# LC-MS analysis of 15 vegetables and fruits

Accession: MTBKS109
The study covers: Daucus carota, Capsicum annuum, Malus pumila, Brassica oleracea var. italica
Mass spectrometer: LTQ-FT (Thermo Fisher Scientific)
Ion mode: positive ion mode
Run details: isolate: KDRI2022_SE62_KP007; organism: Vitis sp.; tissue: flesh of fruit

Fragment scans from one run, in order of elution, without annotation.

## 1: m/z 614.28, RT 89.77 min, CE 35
* (567.85,100)
* (579.03,48)
* (568.85,41)
* (597.28,35)
* (605.65,35)
* (595.61,33)
* (596.30,32)
* (267.29,28)
* (317.19,21)
* (279.16,21)
* (432.23,21)
* (465.39,21)
* (560.68,20)
* (484.45,19)
* (411.34,18)
* (408.21,16)
* (327.06,14)
* (290.53,14)
* (553.44,14)
* (583.80,14)
* (563.17,13)
* (415.16,13)
* (554.37,12)
* (291.21,12)
* (329.47,12)
* (518.44,12)
* (337.31,12)
* (375.12,12)

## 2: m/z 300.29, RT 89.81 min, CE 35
* (282.27,100)
* (254.00,2)

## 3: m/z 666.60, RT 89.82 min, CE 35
* (630.59,100)
* (631.48,81)
* (606.39,75)
* (381.23,66)
* (530.80,66)
* (609.15,61)
* (627.58,57)
* (617.57,57)
* (602.84,55)
* (622.85,54)
* (649.20,54)
* (439.10,49)
* (649.94,48)
* (599.26,45)
* (386.88,44)
* (620.23,43)
* (481.01,43)
* (608.42,38)
* (321.16,36)
* (410.38,33)
* (577.81,32)
* (384.43,31)
* (493.97,31)
* (501.61,29)
* (489.20,29)
* (280.45,29)
* (504.46,28)
* (534.83,28)

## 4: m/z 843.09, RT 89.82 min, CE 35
* (806.36,100)
* (824.49,78)
* (752.20,72)
* (584.78,48)
* (787.07,44)
* (740.90,43)
* (819.32,42)
* (825.50,41)
* (382.38,35)
* (739.80,34)
* (445.29,34)
* (366.48,33)
* (655.30,32)
* (393.53,31)
* (390.15,29)
* (380.39,24)
* (610.34,24)
* (596.41,23)
* (545.64,22)
* (458.90,21)
* (671.38,20)
* (675.59,20)
* (793.56,16)
* (423.08,16)
* (379.20,14)
* (783.88,14)
* (785.71,14)
* (550.35,14)

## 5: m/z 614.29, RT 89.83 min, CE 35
* (596.42,100)
* (595.58,72)
* (556.32,68)
* (555.35,51)
* (579.46,45)
* (410.26,45)
* (473.22,44)
* (407.40,43)
* (597.29,43)
* (568.75,39)
* (263.43,36)
* (427.19,36)
* (581.35,34)
* (491.32,34)
* (234.90,33)
* (551.58,32)
* (585.02,30)
* (493.25,30)
* (239.07,28)
* (558.52,28)
* (308.25,28)
* (565.45,28)
* (355.48,26)
* (482.06,26)
* (280.18,26)
* (523.83,24)
* (526.26,23)
* (540.42,23)

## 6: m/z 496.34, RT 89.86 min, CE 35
* (478.40,100)
* (184.03,38)

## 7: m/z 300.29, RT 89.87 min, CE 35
* (282.22,100)
* (283.19,5)

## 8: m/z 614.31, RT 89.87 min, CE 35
* (596.20,100)
* (441.56,48)
* (353.63,41)
* (329.29,25)
* (596.91,24)
* (547.03,22)
* (605.34,22)
* (568.87,22)
* (427.50,20)
* (554.46,20)
* (423.31,20)
* (564.33,19)
* (375.81,17)
* (373.80,17)
* (578.50,17)
* (582.14,17)
* (474.22,17)
* (434.32,16)
* (454.59,16)
* (468.42,16)
* (579.41,15)
* (527.46,15)
* (428.80,14)
* (178.85,13)
* (307.50,13)
* (267.99,13)
* (443.40,13)
* (224.98,13)

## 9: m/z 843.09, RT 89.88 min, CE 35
* (778.94,100)
* (824.68,91)
* (497.39,88)
* (333.24,77)
* (807.06,72)
* (455.28,71)
* (769.61,71)
* (825.30,68)
* (471.54,61)
* (533.39,54)
* (677.10,54)
* (610.04,52)
* (771.24,52)
* (783.89,50)
* (325.24,48)
* (781.57,45)
* (485.51,44)
* (580.45,43)
* (496.08,43)
* (241.27,42)
* (671.67,42)
* (551.75,37)
* (553.58,33)
* (647.39,31)
* (810.41,30)
* (811.63,30)
* (434.44,29)
* (616.21,28)

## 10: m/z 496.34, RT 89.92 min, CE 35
* (478.35,100)
* (184.05,37)

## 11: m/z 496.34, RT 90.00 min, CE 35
* (478.39,100)
* (184.00,33)

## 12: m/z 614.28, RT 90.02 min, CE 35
* (596.75,100)
* (595.40,75)
* (568.54,58)
* (578.83,46)
* (424.97,41)
* (560.32,37)
* (311.29,33)
* (493.51,31)
* (439.94,30)
* (567.53,30)
* (339.42,30)
* (533.55,30)
* (293.17,30)
* (382.66,28)
* (309.26,28)
* (415.46,27)
* (553.82,26)
* (424.18,25)
* (263.22,24)
* (551.04,22)
* (570.49,21)
* (564.29,21)
* (438.36,20)
* (525.68,20)
* (583.32,19)
* (514.62,18)
* (289.48,18)
* (368.19,17)

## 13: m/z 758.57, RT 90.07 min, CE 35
* (740.50,100)
* (653.04,84)
* (629.45,55)
* (583.27,54)
* (642.29,45)
* (394.49,26)
* (496.38,25)
* (505.45,25)
* (685.84,25)
* (455.30,24)
* (618.42,22)
* (758.23,21)
* (462.32,21)
* (727.91,21)
* (295.33,19)
* (502.10,19)
* (349.46,17)
* (684.47,16)
* (639.64,14)
* (502.76,13)
* (373.46,13)
* (439.32,13)
* (601.70,13)
* (465.42,13)
* (634.96,12)
* (330.25,11)
* (522.48,11)
* (437.33,10)

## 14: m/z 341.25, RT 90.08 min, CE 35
* (323.27,100)
* (247.27,6)
* (295.33,4)
* (305.29,4)
* (187.11,3)
* (313.05,3)
* (135.01,3)
* (173.01,3)
* (143.01,2)
* (121.03,2)
* (168.99,2)

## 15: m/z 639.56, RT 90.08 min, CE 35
* (389.31,100)
* (621.33,93)
* (387.24,37)
* (611.52,30)
* (406.69,29)
* (369.25,20)
* (403.27,14)
* (311.45,11)
* (580.80,9)
* (507.29,9)
* (391.57,9)
* (616.19,8)
* (451.46,8)
* (361.76,8)
* (373.34,8)
* (525.25,7)
* (393.59,7)
* (353.40,7)
* (413.43,6)
* (595.81,6)
* (381.19,6)
* (385.57,6)
* (431.26,6)
* (229.21,6)
* (457.61,5)
* (423.54,5)
* (590.01,5)
* (576.48,5)

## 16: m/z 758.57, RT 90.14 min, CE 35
* (740.59,100)
* (345.31,49)
* (749.68,48)
* (721.93,38)
* (421.12,34)
* (551.29,32)
* (723.04,30)
* (480.92,29)
* (712.17,28)
* (415.35,25)
* (584.77,23)
* (567.28,23)
* (452.33,22)
* (601.54,22)
* (698.60,21)
* (699.63,20)
* (713.82,20)
* (239.09,19)
* (742.78,19)
* (668.23,18)
* (656.26,17)
* (607.60,16)
* (695.66,14)
* (642.46,14)
* (624.68,14)
* (652.70,13)
* (478.38,13)
* (459.59,12)

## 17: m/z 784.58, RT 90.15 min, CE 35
* (648.42,100)
* (750.33,54)
* (645.05,49)
* (724.63,48)
* (531.51,47)
* (766.38,47)
* (541.66,40)
* (522.69,40)
* (502.47,40)
* (520.47,37)
* (748.38,35)
* (680.79,34)
* (336.22,31)
* (695.18,30)
* (714.47,29)
* (609.44,28)
* (229.04,28)
* (471.51,27)
* (606.44,27)
* (226.07,26)
* (741.38,20)
* (757.69,17)
* (656.58,17)
* (738.88,16)
* (414.30,15)
* (618.93,15)
* (430.34,15)
* (767.13,14)

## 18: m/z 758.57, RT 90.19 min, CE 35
* (739.92,100)
* (568.52,45)
* (741.33,39)
* (549.47,35)
* (334.31,28)
* (281.03,27)
* (496.28,25)
* (478.62,24)
* (540.25,18)
* (555.94,17)
* (604.49,16)
* (723.04,15)
* (573.42,14)
* (683.56,13)
* (684.49,13)
* (628.22,13)
* (469.41,12)
* (670.18,12)
* (705.19,12)
* (724.50,12)
* (356.20,11)
* (401.20,11)
* (295.15,11)
* (651.27,11)
* (712.24,10)
* (332.36,10)
* (669.51,9)
* (429.18,9)

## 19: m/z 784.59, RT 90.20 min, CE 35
* (766.20,100)
* (700.62,48)
* (725.25,38)
* (592.54,32)
* (694.47,29)
* (522.63,27)
* (588.59,22)
* (696.38,21)
* (455.95,21)
* (596.42,17)
* (627.67,16)
* (293.02,15)
* (727.54,15)
* (746.44,14)
* (436.30,13)
* (735.35,13)
* (766.89,11)
* (543.49,11)
* (710.19,11)
* (269.46,11)
* (527.02,10)
* (605.54,10)
* (415.31,10)
* (408.29,10)
* (704.14,10)
* (598.46,9)
* (613.79,9)
* (651.48,9)

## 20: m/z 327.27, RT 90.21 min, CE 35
* (310.24,100)
* (309.40,11)
* (282.22,11)
* (250.31,8)
* (249.53,5)
* (292.25,5)
* (228.16,5)
* (128.93,4)
* (129.83,3)
* (214.14,3)
* (156.00,3)
* (213.10,3)
* (143.00,3)
* (96.92,2)
* (279.20,2)
* (155.03,2)
* (144.01,2)

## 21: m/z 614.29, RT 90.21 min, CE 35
* (596.26,100)
* (567.82,57)
* (568.78,43)
* (595.52,43)
* (524.48,39)
* (325.43,39)
* (579.44,37)
* (438.26,36)
* (597.40,36)
* (267.21,35)
* (312.52,33)
* (546.18,32)
* (396.30,32)
* (590.96,30)
* (573.38,29)
* (510.25,29)
* (578.19,26)
* (399.54,26)
* (345.02,24)
* (435.27,24)
* (420.46,23)
* (571.89,23)
* (380.88,23)
* (453.91,21)
* (283.26,21)
* (541.73,20)
* (561.47,19)
* (529.76,18)

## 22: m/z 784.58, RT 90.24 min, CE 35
* (502.42,100)
* (755.05,79)
* (738.79,71)
* (367.04,58)
* (399.16,54)
* (427.04,50)
* (647.14,49)
* (355.19,46)
* (654.57,44)
* (666.49,43)
* (597.01,43)
* (461.24,42)
* (433.45,41)
* (760.80,40)
* (507.60,40)
* (613.12,40)
* (568.51,37)
* (492.12,37)
* (526.77,36)
* (728.46,30)
* (674.37,29)
* (620.38,29)
* (474.98,27)
* (520.13,25)
* (766.73,25)
* (351.18,23)
* (735.27,21)
* (676.08,18)

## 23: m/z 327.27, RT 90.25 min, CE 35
* (310.19,100)
* (282.30,14)
* (250.23,6)
* (214.02,5)
* (228.20,5)
* (292.42,4)
* (249.25,4)
* (297.20,3)
* (227.39,3)
* (144.03,3)
* (311.03,3)
* (170.45,3)
* (129.98,3)
* (128.96,3)
* (300.20,2)
* (94.98,2)

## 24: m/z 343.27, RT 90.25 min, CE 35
* (325.28,100)
* (307.22,8)
* (122.81,4)
* (301.27,4)
* (249.18,3)
* (108.96,2)

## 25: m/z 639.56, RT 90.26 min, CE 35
* (621.51,100)
* (389.40,68)
* (406.93,63)
* (387.06,26)
* (371.28,17)
* (379.14,14)
* (204.91,13)
* (369.08,12)
* (333.16,12)
* (215.32,12)
* (578.61,12)
* (551.50,12)
* (463.15,12)
* (611.30,11)
* (579.55,10)
* (287.12,10)
* (437.27,9)
* (465.49,8)
* (553.36,8)
* (417.13,8)
* (345.23,8)
* (303.92,7)
* (565.45,7)
* (546.03,7)
* (414.81,7)
* (365.54,7)
* (349.25,6)
* (411.22,6)

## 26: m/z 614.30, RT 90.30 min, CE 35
* (595.80,100)
* (596.70,66)
* (567.78,60)
* (525.52,54)
* (577.85,39)
* (565.47,38)
* (579.06,38)
* (570.70,37)
* (452.23,36)
* (532.41,27)
* (381.10,25)
* (597.48,24)
* (179.05,24)
* (521.12,23)
* (405.22,21)
* (478.60,21)
* (323.29,20)
* (547.92,20)
* (458.35,20)
* (344.34,19)
* (556.40,18)
* (465.62,18)
* (583.28,18)
* (573.03,18)
* (572.39,18)
* (271.00,17)
* (539.64,17)
* (480.04,16)

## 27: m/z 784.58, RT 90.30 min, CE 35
* (767.22,100)
* (727.12,91)
* (731.46,86)
* (768.26,81)
* (615.62,69)
* (485.50,66)
* (483.27,62)
* (465.17,62)
* (766.45,59)
* (504.37,55)
* (242.09,49)
* (575.95,49)
* (265.33,48)
* (655.82,43)
* (288.03,43)
* (713.79,42)
* (479.66,40)
* (665.47,40)
* (585.40,39)
* (329.44,37)
* (452.08,37)
* (375.63,35)
* (515.25,32)
* (747.25,31)
* (397.30,31)
* (457.22,29)
* (579.52,28)
* (591.41,27)

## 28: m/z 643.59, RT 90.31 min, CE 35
* (625.59,100)
* (457.55,48)
* (335.38,47)
* (643.63,44)
* (626.43,39)
* (323.20,31)
* (299.29,29)
* (545.30,27)
* (585.73,24)
* (469.24,23)
* (330.73,22)
* (539.26,22)
* (375.23,22)
* (597.95,21)
* (542.99,21)
* (409.39,21)
* (360.97,21)
* (624.07,20)
* (337.27,20)
* (467.41,20)
* (372.45,20)
* (443.56,19)
* (612.46,19)
* (531.47,18)
* (441.34,17)
* (583.32,17)
* (468.32,17)
* (511.23,17)

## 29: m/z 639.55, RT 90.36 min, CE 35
* (621.43,100)
* (389.39,87)
* (407.15,66)
* (611.42,42)
* (387.23,27)
* (370.93,19)
* (473.60,19)
* (205.02,17)
* (249.02,17)
* (481.45,13)
* (639.77,13)
* (605.63,11)
* (401.21,11)
* (449.29,11)
* (437.37,11)
* (451.34,10)
* (371.58,10)
* (623.15,9)
* (369.46,9)
* (427.26,8)
* (257.20,8)
* (453.15,8)
* (403.48,8)
* (253.28,8)
* (435.20,8)
* (206.90,8)
* (313.20,8)
* (550.83,8)

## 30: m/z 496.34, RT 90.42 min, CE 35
* (478.39,100)
* (184.09,32)

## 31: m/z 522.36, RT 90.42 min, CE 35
* (183.99,100)
* (504.38,61)
* (505.21,4)
* (461.25,2)
* (414.91,2)

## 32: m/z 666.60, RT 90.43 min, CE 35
* (648.60,100)
* (649.55,47)
* (419.35,42)
* (559.46,39)
* (476.11,39)
* (631.61,34)
* (547.19,32)
* (606.49,32)
* (327.28,32)
* (599.40,31)
* (333.22,31)
* (334.24,31)
* (337.42,30)
* (423.69,29)
* (620.78,28)
* (481.51,27)
* (541.63,27)
* (377.14,24)
* (635.39,22)
* (610.03,21)
* (362.34,19)
* (613.04,19)
* (651.19,19)
* (477.09,19)
* (361.22,17)
* (346.29,16)
* (389.54,16)
* (603.55,16)

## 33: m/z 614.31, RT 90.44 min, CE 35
* (595.67,100)
* (597.05,100)
* (568.41,39)
* (312.41,39)
* (572.62,37)
* (578.86,33)
* (567.72,33)
* (573.26,32)
* (314.07,28)
* (369.37,27)
* (382.66,27)
* (533.17,24)
* (547.44,24)
* (455.31,20)
* (565.47,20)
* (526.50,19)
* (529.29,18)
* (394.26,18)
* (478.60,18)
* (325.15,18)
* (553.44,17)
* (298.44,17)
* (564.77,17)
* (320.74,16)
* (518.93,16)
* (240.78,16)
* (445.83,15)
* (604.54,15)

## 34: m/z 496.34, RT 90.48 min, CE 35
* (478.38,100)
* (184.05,34)

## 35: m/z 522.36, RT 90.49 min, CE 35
* (184.01,100)
* (504.46,63)
* (385.08,3)

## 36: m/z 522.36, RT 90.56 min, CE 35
* (183.97,100)
* (504.39,70)

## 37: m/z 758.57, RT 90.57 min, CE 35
* (740.62,100)
* (667.92,44)
* (716.67,34)
* (741.41,34)
* (712.40,30)
* (381.46,30)
* (465.42,29)
* (698.92,27)
* (655.30,24)
* (674.77,21)
* (642.40,20)
* (528.35,20)
* (349.14,19)
* (616.92,18)
* (489.80,18)
* (496.33,17)
* (725.39,16)
* (265.50,15)
* (739.51,15)
* (524.66,14)
* (433.63,13)
* (520.40,13)
* (623.18,12)
* (606.84,12)
* (561.37,12)
* (684.92,12)
* (673.86,11)
* (317.17,10)

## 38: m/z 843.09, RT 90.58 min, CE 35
* (480.77,100)
* (730.61,99)
* (554.34,82)
* (506.02,78)
* (705.38,77)
* (788.93,67)
* (383.96,61)
* (781.57,61)
* (652.91,60)
* (712.35,59)
* (775.01,58)
* (806.30,55)
* (337.23,52)
* (491.31,47)
* (682.75,44)
* (643.96,42)
* (493.31,42)
* (713.23,41)
* (530.42,39)
* (322.96,39)
* (697.06,37)
* (525.16,37)
* (444.17,34)
* (657.45,34)
* (594.79,33)
* (474.91,32)
* (785.65,31)
* (508.52,30)

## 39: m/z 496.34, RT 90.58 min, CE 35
* (479.48,100)
* (478.39,41)
* (184.06,38)
* (185.14,8)
* (409.49,3)
* (407.18,3)
* (439.40,2)

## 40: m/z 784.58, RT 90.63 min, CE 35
* (766.34,100)
* (356.34,67)
* (520.98,66)
* (748.65,64)
* (325.56,63)
* (234.93,62)
* (682.12,59)
* (421.45,56)
* (534.53,49)
* (392.63,47)
* (500.52,47)
* (738.71,45)
* (522.37,45)
* (750.47,43)
* (567.16,35)
* (713.12,35)
* (267.20,34)
* (287.13,32)
* (530.49,32)
* (372.97,29)
* (660.59,28)
* (559.51,27)
* (724.63,26)
* (366.05,25)
* (638.29,24)
* (663.42,24)
* (485.17,23)
* (641.15,22)

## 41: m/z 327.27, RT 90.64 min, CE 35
* (310.21,100)
* (282.24,11)
* (309.50,9)
* (228.15,7)
* (250.28,6)
* (292.31,6)
* (214.15,5)
* (249.42,4)
* (130.01,3)
* (128.90,3)
* (156.01,3)
* (213.22,3)
* (154.97,3)
* (170.18,3)
* (297.31,2)

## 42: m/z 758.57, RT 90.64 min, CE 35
* (630.28,100)
* (740.63,92)
* (739.70,84)
* (670.37,84)
* (652.80,48)
* (450.17,47)
* (281.02,41)
* (457.31,40)
* (712.38,38)
* (444.29,38)
* (213.09,35)
* (328.39,35)
* (584.64,32)
* (705.27,30)
* (626.10,30)
* (403.21,30)
* (695.12,30)
* (381.51,27)
* (411.23,27)
* (600.38,24)
* (592.27,24)
* (709.22,24)
* (367.36,23)
* (672.47,22)
* (424.28,20)
* (731.13,20)
* (475.48,19)
* (496.31,18)

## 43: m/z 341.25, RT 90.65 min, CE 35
* (323.24,100)
* (305.30,5)
* (168.94,4)
* (173.09,3)
* (247.31,3)
* (120.89,3)
* (187.01,3)
* (313.22,3)
* (295.26,2)
* (223.20,2)
* (143.01,2)
* (299.23,2)
* (159.01,2)

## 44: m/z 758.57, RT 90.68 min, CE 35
* (740.47,100)
* (510.68,99)
* (724.55,90)
* (355.54,90)
* (283.02,83)
* (586.76,81)
* (418.34,79)
* (652.61,78)
* (722.20,78)
* (507.32,71)
* (642.36,71)
* (683.36,60)
* (714.78,57)
* (582.27,55)
* (699.67,53)
* (427.14,53)
* (414.17,49)
* (335.54,49)
* (458.44,48)
* (265.06,46)
* (541.95,46)
* (698.65,44)
* (361.19,44)
* (715.62,42)
* (251.08,42)
* (293.04,42)
* (684.73,40)
* (579.79,39)

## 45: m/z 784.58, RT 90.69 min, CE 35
* (724.59,100)
* (749.36,78)
* (691.64,74)
* (502.45,67)
* (680.58,65)
* (381.35,56)
* (522.29,55)
* (766.94,53)
* (465.40,52)
* (504.49,48)
* (398.04,45)
* (505.40,43)
* (449.51,40)
* (488.48,39)
* (734.83,36)
* (460.28,33)
* (519.31,31)
* (748.29,31)
* (694.41,31)
* (461.55,30)
* (650.45,28)
* (625.39,28)
* (492.34,28)
* (383.68,26)
* (668.50,26)
* (313.09,25)
* (477.15,25)
* (423.25,24)

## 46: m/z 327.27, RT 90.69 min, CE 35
* (310.22,100)
* (282.16,10)
* (309.19,6)
* (214.19,5)
* (250.37,5)
* (249.72,3)
* (311.20,3)
* (228.20,3)
* (292.12,3)
* (213.36,3)
* (130.01,3)
* (300.34,3)
* (128.95,2)
* (200.06,2)
* (227.33,2)
* (155.00,2)
* (142.91,2)
* (212.19,2)
* (144.05,2)

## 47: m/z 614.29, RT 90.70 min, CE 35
* (596.82,100)
* (572.27,50)
* (279.20,47)
* (578.87,37)
* (568.14,37)
* (529.64,33)
* (500.21,30)
* (536.27,30)
* (510.30,29)
* (307.39,27)
* (488.99,26)
* (233.26,24)
* (595.22,23)
* (583.26,23)
* (506.90,21)
* (422.15,21)
* (205.20,20)
* (503.55,20)
* (570.09,20)
* (265.56,19)
* (191.38,19)
* (223.23,18)
* (306.36,18)
* (227.35,18)
* (559.35,18)
* (378.54,18)
* (236.03,18)
* (565.36,18)

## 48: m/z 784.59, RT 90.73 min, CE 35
* (766.48,100)
* (607.73,84)
* (728.42,52)
* (767.64,51)
* (451.08,48)
* (735.22,46)
* (683.94,43)
* (643.62,43)
* (265.23,38)
* (754.03,37)
* (743.12,36)
* (568.33,32)
* (718.40,30)
* (641.58,29)
* (738.49,29)
* (412.30,29)
* (529.87,25)
* (698.12,25)
* (750.53,25)
* (546.39,25)
* (512.54,23)
* (696.15,20)
* (587.69,20)
* (482.47,19)
* (292.05,18)
* (308.28,18)
* (695.16,17)
* (683.14,17)

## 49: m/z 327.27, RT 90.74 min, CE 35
* (310.23,100)
* (282.24,12)
* (250.19,9)
* (309.47,7)
* (292.28,7)
* (228.08,5)
* (155.06,4)
* (214.19,4)
* (297.11,3)
* (249.22,3)
* (129.03,3)
* (311.11,3)
* (129.95,3)
* (268.10,2)
* (141.92,2)
* (97.05,2)
* (110.90,2)
* (300.20,2)

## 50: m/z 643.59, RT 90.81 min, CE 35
* (569.56,100)
* (625.30,94)
* (409.81,67)
* (353.33,46)
* (643.74,36)
* (512.73,36)
* (511.29,34)
* (335.53,33)
* (497.44,32)
* (469.26,31)
* (279.42,30)
* (249.06,27)
* (426.29,25)
* (545.22,24)
* (566.34,21)
* (439.24,21)
* (613.49,21)
* (538.48,19)
* (470.18,19)
* (597.71,19)
* (581.60,18)
* (264.22,17)
* (213.15,17)
* (453.44,17)
* (419.99,17)
* (451.58,17)
* (594.50,16)
* (199.09,15)

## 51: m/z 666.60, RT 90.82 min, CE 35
* (606.54,100)
* (648.44,81)
* (516.35,66)
* (338.36,63)
* (649.48,62)
* (631.77,60)
* (269.43,58)
* (620.44,55)
* (411.39,50)
* (437.39,40)
* (464.05,32)
* (634.34,32)
* (478.82,30)
* (608.17,29)
* (630.71,29)
* (534.50,29)
* (384.87,27)
* (439.59,27)
* (453.34,26)
* (197.08,24)
* (401.25,24)
* (311.37,22)
* (254.18,20)
* (509.99,20)
* (536.36,19)
* (509.09,18)
* (235.17,18)
* (551.81,17)
